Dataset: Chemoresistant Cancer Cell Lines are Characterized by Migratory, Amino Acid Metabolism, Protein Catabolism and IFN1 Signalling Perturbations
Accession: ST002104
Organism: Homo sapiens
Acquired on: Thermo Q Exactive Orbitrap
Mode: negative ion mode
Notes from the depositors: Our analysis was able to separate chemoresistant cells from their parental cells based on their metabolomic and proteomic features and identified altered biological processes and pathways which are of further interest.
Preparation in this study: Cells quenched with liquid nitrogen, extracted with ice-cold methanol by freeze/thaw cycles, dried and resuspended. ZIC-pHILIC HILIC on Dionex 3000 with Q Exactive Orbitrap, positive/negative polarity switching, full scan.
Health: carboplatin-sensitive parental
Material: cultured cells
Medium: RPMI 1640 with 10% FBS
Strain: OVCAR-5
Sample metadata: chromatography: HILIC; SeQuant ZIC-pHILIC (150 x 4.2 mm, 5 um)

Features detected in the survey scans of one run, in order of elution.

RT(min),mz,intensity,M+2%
15.20,646.6495,6.3e5,-
15.20,389.7844,5.5e5,-
15.20,372.7676,4.5e5,-
15.20,204.9411,4.0e5,-
15.20,369.9090,3.6e5,-
15.20,442.8211,2.6e5,-
15.21,269.9291,9.1e5,-
15.21,392.7929,8.3e5,-
15.21,97.9776,7.1e5,-
15.21,499.7553,6.5e5,-
15.21,686.0148,6.1e5,-
15.21,247.9469,5.5e5,-
15.21,359.8065,4.9e5,-
15.21,213.9673,4.5e5,-
15.21,743.9744,3.0e5,-
15.23,154.0119,2.2e6,-
15.23,211.9706,1.4e6,-
15.23,412.7889,8.9e5,-
15.23,650.0376,6.5e5,-
15.23,258.9919,6.4e5,-
15.23,466.7666,6.3e5,-
15.23,465.7698,5.8e5,-
15.23,441.7681,5.3e5,-
15.23,471.7750,4.1e5,-
15.23,200.8982,4.1e5,-
15.23,144.9807,3.6e5,-
15.23,541.7497,3.4e5,-
15.24,189.9885,1.9e6,-
15.24,194.0044,1.1e6,-
15.24,132.8717,1.0e6,-
15.24,247.0390,8.4e5,-
15.24,132.8779,6.7e5,-
15.24,134.8800,6.4e5,-
15.24,299.9687,6.3e5,-
15.24,271.9257,5.7e5,-
15.24,365.9398,5.3e5,-
15.24,394.7898,5.2e5,-
15.24,132.8831,5.1e5,-
15.24,351.9443,4.6e5,-
15.24,357.9268,3.6e5,-
15.24,199.1335,2.8e5,-
15.26,424.7670,1.6e6,-
15.26,189.0044,1.3e6,-
15.26,137.0404,8.9e5,-
15.26,259.9759,8.7e5,-
15.26,191.9856,6.1e5,-
15.26,251.9629,6.0e5,-
15.26,316.9507,3.3e5,-
15.27,614.7349,1.5e6,-
15.27,153.0278,9.9e5,-
15.27,193.0201,8.1e5,-
15.27,113.0355,5.9e5,-
15.27,210.9864,5.6e5,-
15.27,188.9474,4.8e5,-
15.27,236.0300,4.7e5,-
15.27,516.7054,4.1e5,-
15.27,446.7993,4.1e5,-
15.27,364.9565,3.4e5,-
15.29,420.7730,2.7e6,-
15.29,556.7759,2.3e6,-
15.29,512.7686,9.8e5,-
15.29,132.8502,7.9e5,-
15.29,415.7965,7.7e5,-
15.29,134.8474,7.5e5,-
15.29,358.7957,7.0e5,-
15.29,674.6909,6.6e5,-
15.29,116.9513,5.3e5,-
15.29,191.0015,5.1e5,-
15.29,201.8924,4.9e5,-
15.29,144.9810,4.3e5,-
15.30,461.7936,8.0e5,-
15.30,408.8108,7.6e5,-
15.30,520.7803,5.7e5,-
15.30,672.6939,5.1e5,-
15.30,494.7481,4.0e5,-
15.30,524.7205,3.4e5,-
15.32,490.7720,7.0e5,-
15.32,384.8079,6.9e5,-
15.32,206.9394,5.1e5,-
15.32,604.7265,5.0e5,-
15.32,185.9710,4.5e5,-
15.32,770.7012,4.1e5,-
15.33,462.7628,2.4e6,-
15.33,441.7962,1.9e6,-
15.33,411.8194,1.6e6,-
15.33,308.8501,1.5e6,-
15.33,407.8119,1.1e6,-
15.33,417.7938,8.7e5,-
15.33,720.6987,8.1e5,-
15.33,636.6956,5.7e5,-
15.33,740.6632,5.0e5,-
15.33,519.7510,4.6e5,-
15.33,618.7299,4.5e5,-
15.33,167.0322,3.4e5,-
15.35,528.7337,2.5e6,-
15.35,510.7681,2.4e6,-
15.35,526.7374,1.7e6,-
15.35,300.8368,1.6e6,-
15.35,662.7397,1.5e6,-
15.35,387.8161,1.3e6,-
